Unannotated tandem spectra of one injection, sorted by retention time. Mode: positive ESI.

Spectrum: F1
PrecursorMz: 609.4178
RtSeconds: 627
mz_array: [99.0828, 117.0923, 155.0812, 174.0735, 203.0953, 204.0942, 232.1167, 249.0630, 290.1577, 313.2000, 331.2111, 380.2492, 389.2546, 409.2667, 438.2897, 447.2943, 467.3104, 505.3383, 539.2742, 563.3757, 564.3821, 609.4170]
intensity_array: [2, 3, 2, 4, 4, 2, 4, 2, 2, 2, 3, 2, 4, 2, 2, 5, 2, 5, 2, 4, 2, 100]

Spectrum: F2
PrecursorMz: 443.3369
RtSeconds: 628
mz_array: [133.9780, 177.0294, 179.0672, 259.0408, 294.0374, 315.0971, 333.1113, 389.1738, 441.3160, 443.3369]
intensity_array: [3, 3, 3, 3, 3, 4, 3, 8, 7, 100]

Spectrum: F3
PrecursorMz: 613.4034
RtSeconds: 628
mz_array: [174.0739, 203.0929, 207.0164, 232.1167, 247.0503, 249.0645, 251.0611, 307.1040, 309.1024, 365.1491, 389.2541, 423.1936, 447.2927, 481.2336, 505.3385, 597.3174, 609.4174, 609.7519, 610.0863, 610.4214, 610.7559, 611.0939]
intensity_array: [10, 7, 4, 6, 4, 10, 4, 6, 4, 6, 4, 5, 5, 6, 7, 5, 6, 46, 100, 60, 22, 4]

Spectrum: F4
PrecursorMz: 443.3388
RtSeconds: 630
mz_array: [105.0333, 259.0365, 315.1047, 333.1081, 389.1745, 441.3204, 443.3374]
intensity_array: [3, 4, 3, 2, 6, 5, 100]

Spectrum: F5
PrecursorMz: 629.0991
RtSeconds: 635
mz_array: [115.0766, 117.0920, 174.0750, 203.0945, 290.1607, 313.1999, 317.1797, 371.2430, 387.2349, 389.2511, 409.2671, 409.7738, 438.2872, 447.2944, 448.3015, 467.3090, 503.3189, 505.3319, 561.3665, 563.3774, 621.4218, 629.1015]
intensity_array: [3, 5, 4, 3, 3, 3, 4, 3, 2, 5, 4, 3, 4, 5, 3, 3, 4, 5, 2, 6, 6, 100]

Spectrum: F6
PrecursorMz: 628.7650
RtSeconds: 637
mz_array: [117.0914, 174.0752, 175.1355, 186.1274, 204.0938, 232.1153, 249.0585, 261.1374, 313.2046, 371.2402, 389.2563, 409.2722, 438.2848, 438.7922, 445.2818, 447.2939, 467.8168, 496.3333, 505.3416, 563.3784, 621.4225, 628.7661]
intensity_array: [6, 3, 2, 2, 2, 3, 2, 4, 2, 2, 5, 3, 3, 2, 2, 5, 2, 3, 4, 7, 6, 100]

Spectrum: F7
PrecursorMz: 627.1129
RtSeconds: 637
mz_array: [115.0758, 117.0915, 174.0745, 175.1360, 203.0933, 232.1156, 261.1348, 389.2527, 409.2704, 409.7664, 438.2902, 438.7908, 445.2799, 447.2935, 467.3182, 496.3343, 505.3398, 563.3809, 621.4238, 623.0377, 624.0382, 625.0375]
intensity_array: [16, 15, 17, 16, 15, 12, 10, 21, 15, 11, 12, 10, 11, 23, 11, 16, 15, 17, 15, 11, 100, 12]

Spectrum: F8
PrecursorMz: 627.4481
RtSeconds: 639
mz_array: [117.0924, 174.0724, 175.1339, 203.0949, 232.1153, 313.2014, 331.2117, 380.2509, 389.2544, 409.2703, 438.2931, 447.2977, 448.2956, 467.3105, 467.8163, 496.3320, 505.3371, 506.3423, 554.3766, 563.3801, 621.4222, 624.0383]
intensity_array: [32, 20, 16, 24, 18, 26, 18, 23, 39, 23, 25, 60, 16, 20, 15, 20, 39, 17, 15, 34, 40, 100]

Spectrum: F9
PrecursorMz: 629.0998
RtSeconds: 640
mz_array: [117.0919, 174.0734, 203.0950, 232.1155, 249.0653, 307.1040, 313.2016, 331.2111, 351.2263, 380.2475, 389.2532, 409.2680, 438.2890, 447.2960, 467.3112, 467.8130, 505.3400, 525.3549, 554.3808, 563.3794, 621.4201, 629.0998]
intensity_array: [3, 3, 2, 2, 3, 2, 3, 2, 3, 4, 5, 4, 4, 6, 3, 2, 5, 2, 2, 5, 6, 100]

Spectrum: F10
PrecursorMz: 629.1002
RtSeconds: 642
mz_array: [117.0925, 157.1052, 174.0744, 175.1342, 232.1173, 233.1761, 313.2013, 380.2522, 389.2542, 409.2711, 438.2906, 438.7913, 447.2941, 448.3002, 467.3133, 467.8166, 496.3309, 505.3380, 563.3807, 621.4236, 622.4271, 629.0995]
intensity_array: [3, 2, 2, 2, 2, 2, 2, 2, 4, 3, 4, 2, 6, 2, 3, 2, 2, 4, 4, 5, 2, 100]

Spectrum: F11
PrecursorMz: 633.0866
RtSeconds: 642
mz_array: [174.0730, 175.0744, 203.0958, 209.0319, 232.1140, 247.0508, 249.0652, 251.0610, 307.1068, 365.1492, 389.2550, 423.1926, 447.2957, 505.3392, 539.2760, 563.3808, 621.4212, 629.1036, 629.4349, 629.7674, 630.1027, 630.4391]
intensity_array: [11, 8, 7, 9, 11, 9, 12, 7, 10, 10, 7, 9, 12, 13, 10, 13, 14, 13, 94, 100, 51, 18]

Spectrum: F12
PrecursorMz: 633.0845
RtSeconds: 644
mz_array: [174.0747, 175.0699, 203.0951, 209.0293, 232.1161, 249.0656, 261.1371, 305.0900, 307.1053, 365.1459, 423.1895, 481.2321, 505.3374, 539.2707, 563.3802, 597.3170, 621.4232, 629.0989, 629.4320, 629.7688, 630.1020, 630.4330]
intensity_array: [13, 10, 13, 9, 10, 12, 7, 7, 12, 10, 8, 9, 10, 7, 9, 8, 12, 12, 78, 100, 46, 12]

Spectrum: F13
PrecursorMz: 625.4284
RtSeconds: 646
mz_array: [477.9932, 540.0089, 558.0206, 622.0319, 623.0352]
intensity_array: [4, 10, 4, 100, 24]

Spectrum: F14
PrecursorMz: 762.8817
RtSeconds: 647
mz_array: [115.0756, 117.0911, 175.1343, 186.1226, 233.1745, 351.2254, 380.2547, 389.2510, 409.2718, 438.2895, 447.2937, 467.3130, 467.8141, 496.3300, 496.8308, 505.3316, 525.3563, 554.3752, 563.3763, 583.4017, 679.4645, 737.5063]
intensity_array: [36, 100, 54, 42, 54, 49, 40, 60, 65, 83, 61, 74, 50, 68, 33, 49, 58, 34, 52, 40, 59, 64]

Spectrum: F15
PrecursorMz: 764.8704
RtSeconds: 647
mz_array: [117.0923, 157.1248, 175.1354, 313.2047, 380.2493, 409.2684, 409.7734, 438.2901, 438.7921, 447.2970, 467.3110, 467.8159, 496.3307, 505.3364, 525.8586, 554.3790, 563.3766, 583.4025, 583.9013, 679.4603, 737.5052, 764.8696]
intensity_array: [15, 8, 8, 7, 7, 14, 7, 22, 7, 11, 15, 9, 14, 11, 8, 10, 7, 6, 8, 10, 8, 100]

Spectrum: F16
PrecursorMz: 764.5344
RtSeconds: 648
mz_array: [99.0808, 117.0925, 157.1054, 186.1254, 389.2561, 409.2697, 409.7720, 438.2924, 447.2933, 467.3105, 467.8119, 496.3373, 496.8331, 505.3350, 525.3492, 525.8470, 554.3735, 563.3784, 621.4177, 679.4612, 737.5123, 764.5313]
intensity_array: [5, 11, 6, 5, 7, 10, 8, 8, 6, 10, 5, 11, 5, 6, 9, 5, 8, 5, 8, 8, 7, 100]

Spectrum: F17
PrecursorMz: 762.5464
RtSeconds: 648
mz_array: [99.0808, 117.0919, 157.1239, 175.1364, 186.1262, 380.2474, 389.2546, 409.2683, 438.2935, 438.7928, 447.2943, 467.3125, 467.8156, 496.3341, 496.8348, 505.3358, 525.3566, 554.3776, 563.3798, 583.8994, 679.4636, 737.5089]
intensity_array: [38, 48, 42, 55, 36, 28, 40, 100, 39, 43, 51, 63, 39, 56, 37, 44, 50, 43, 50, 31, 59, 37]

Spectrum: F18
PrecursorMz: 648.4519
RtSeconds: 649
mz_array: [115.0753, 117.0913, 203.0933, 307.1031, 337.1060, 338.1105, 350.2203, 380.2493, 389.2549, 409.2691, 438.2918, 445.2816, 447.2917, 467.3131, 467.8094, 505.3410, 525.8533, 561.3656, 563.3820, 564.3842, 621.4203, 648.4476]
intensity_array: [5, 6, 8, 5, 85, 16, 4, 4, 8, 7, 5, 5, 8, 8, 4, 6, 4, 5, 6, 4, 8, 100]

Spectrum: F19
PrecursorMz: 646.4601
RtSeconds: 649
mz_array: [117.0919, 174.0738, 175.1350, 186.1252, 232.1177, 313.2019, 337.1065, 342.2162, 351.2245, 380.2535, 389.2535, 409.2680, 438.2915, 438.7916, 445.2824, 447.2914, 467.3115, 505.3393, 525.3582, 563.3829, 621.4211, 622.4302]
intensity_array: [25, 25, 20, 19, 31, 21, 100, 19, 17, 27, 50, 20, 28, 19, 16, 63, 25, 24, 17, 23, 29, 25]

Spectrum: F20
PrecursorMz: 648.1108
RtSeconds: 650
mz_array: [117.0924, 174.0737, 186.1253, 203.0940, 232.1180, 331.2151, 337.1068, 338.1092, 380.2439, 389.2515, 409.2709, 438.2922, 445.2832, 447.2988, 467.3116, 496.3369, 505.3329, 525.3574, 563.3807, 597.3158, 621.4226, 648.1107]
intensity_array: [5, 5, 4, 4, 3, 3, 40, 5, 3, 5, 5, 3, 5, 7, 4, 5, 6, 3, 7, 3, 8, 100]

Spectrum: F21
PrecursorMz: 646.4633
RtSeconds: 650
mz_array: [117.0924, 157.1067, 174.0742, 232.1145, 233.1748, 313.1987, 337.1071, 351.2303, 371.2432, 380.2484, 387.2361, 389.2507, 409.2715, 409.7734, 438.2886, 447.2968, 467.3103, 496.3331, 505.3359, 563.3829, 619.4225, 621.4221]
intensity_array: [40, 26, 23, 21, 23, 26, 100, 23, 28, 26, 27, 38, 37, 21, 36, 62, 28, 25, 44, 49, 23, 33]

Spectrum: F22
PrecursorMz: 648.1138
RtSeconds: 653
mz_array: [117.0916, 175.1339, 203.0935, 232.1157, 249.0638, 313.2000, 331.2099, 337.1066, 351.2280, 380.2489, 389.2534, 409.2718, 409.7718, 438.2935, 447.2975, 448.3011, 467.3133, 496.3312, 505.3370, 563.3798, 621.4208, 648.1127]
intensity_array: [5, 3, 2, 2, 2, 3, 2, 12, 2, 3, 6, 5, 4, 5, 8, 2, 5, 3, 6, 4, 6, 100]

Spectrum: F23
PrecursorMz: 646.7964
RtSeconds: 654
mz_array: [117.0931, 174.0749, 175.1340, 203.0948, 232.1173, 233.1743, 337.1081, 380.2491, 389.2547, 409.2702, 438.2896, 447.2952, 467.3123, 467.8155, 496.3352, 496.8341, 505.3400, 506.3419, 525.3536, 563.3783, 621.4224, 622.4264]
intensity_array: [42, 30, 43, 28, 28, 28, 60, 44, 83, 50, 53, 100, 57, 25, 49, 31, 68, 27, 33, 62, 75, 28]

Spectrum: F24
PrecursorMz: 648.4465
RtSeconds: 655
mz_array: [117.0917, 175.1335, 186.1266, 232.1158, 313.2003, 331.2106, 337.1068, 351.2272, 371.2430, 380.2494, 389.2527, 409.2700, 438.2924, 447.2943, 467.3139, 496.3351, 505.3370, 525.3558, 563.3815, 621.4231, 622.4274, 648.4471]
intensity_array: [4, 2, 2, 2, 2, 2, 8, 2, 2, 3, 6, 5, 3, 6, 4, 3, 6, 2, 5, 6, 3, 100]

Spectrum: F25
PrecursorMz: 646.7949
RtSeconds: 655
mz_array: [117.0918, 157.1040, 157.1247, 175.1335, 186.1270, 313.2028, 337.1082, 351.2274, 380.2481, 389.2533, 409.2716, 409.7701, 438.2920, 438.7910, 447.2960, 467.3129, 467.8146, 496.3334, 505.3347, 525.3524, 563.3792, 621.4225]
intensity_array: [62, 29, 30, 62, 43, 36, 71, 36, 68, 98, 72, 42, 80, 38, 100, 41, 30, 49, 86, 40, 77, 88]

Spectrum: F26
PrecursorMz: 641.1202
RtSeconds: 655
mz_array: [117.0924, 175.1351, 186.1261, 233.1772, 331.2107, 351.2290, 371.2430, 380.2478, 389.2523, 409.2700, 409.7717, 438.2886, 438.7912, 447.2978, 448.2981, 467.3104, 467.8117, 496.3341, 505.3389, 525.3547, 563.3799, 621.4221]
intensity_array: [83, 51, 29, 27, 28, 37, 34, 49, 84, 84, 28, 74, 36, 100, 32, 72, 31, 50, 62, 38, 65, 64]

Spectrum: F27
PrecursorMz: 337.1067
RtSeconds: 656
mz_array: [115.9670, 335.1858, 337.1077]
intensity_array: [6, 11, 100]

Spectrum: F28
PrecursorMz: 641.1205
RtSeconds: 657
mz_array: [117.0914, 157.1228, 175.1334, 186.1257, 233.1762, 313.2015, 380.2476, 380.7527, 389.2528, 409.2692, 409.7718, 438.2930, 438.7908, 447.2948, 448.3004, 467.3103, 467.8140, 496.3333, 496.8339, 505.3369, 563.3799, 621.4235]
intensity_array: [53, 26, 55, 34, 36, 27, 61, 28, 69, 65, 28, 64, 44, 100, 27, 60, 27, 52, 27, 68, 46, 51]

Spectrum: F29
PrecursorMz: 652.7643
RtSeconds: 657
mz_array: [117.0918, 174.0722, 203.0934, 209.0342, 232.1158, 249.0638, 261.1369, 290.1601, 307.1064, 337.1070, 338.1115, 365.1490, 447.2919, 505.3385, 539.2764, 563.3770, 564.3760, 621.4166, 648.7791, 649.1173, 649.4508, 649.7832]
intensity_array: [8, 19, 15, 9, 8, 18, 14, 8, 8, 100, 19, 14, 11, 8, 10, 16, 8, 10, 17, 77, 46, 25]

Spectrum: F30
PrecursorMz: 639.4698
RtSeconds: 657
mz_array: [117.0923, 157.1045, 157.1240, 175.1347, 186.1257, 313.2000, 351.2305, 371.2433, 380.2499, 389.2552, 409.2707, 438.2910, 438.7934, 447.2945, 467.3125, 467.8136, 496.3298, 505.3376, 525.3539, 525.8557, 563.3811, 621.4198]
intensity_array: [92, 40, 37, 51, 42, 33, 36, 52, 55, 57, 97, 100, 45, 92, 73, 34, 39, 74, 38, 32, 66, 43]

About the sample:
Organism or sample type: Homo sapiens
Instrument: maXis
Study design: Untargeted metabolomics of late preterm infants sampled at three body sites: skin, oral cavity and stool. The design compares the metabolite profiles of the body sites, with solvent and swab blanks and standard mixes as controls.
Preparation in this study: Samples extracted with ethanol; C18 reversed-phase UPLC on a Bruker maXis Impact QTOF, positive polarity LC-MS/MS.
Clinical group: healthy late preterm infant
Method: C18 RP-UPLC maXis Impact positive mode
Material: oral cavity swab
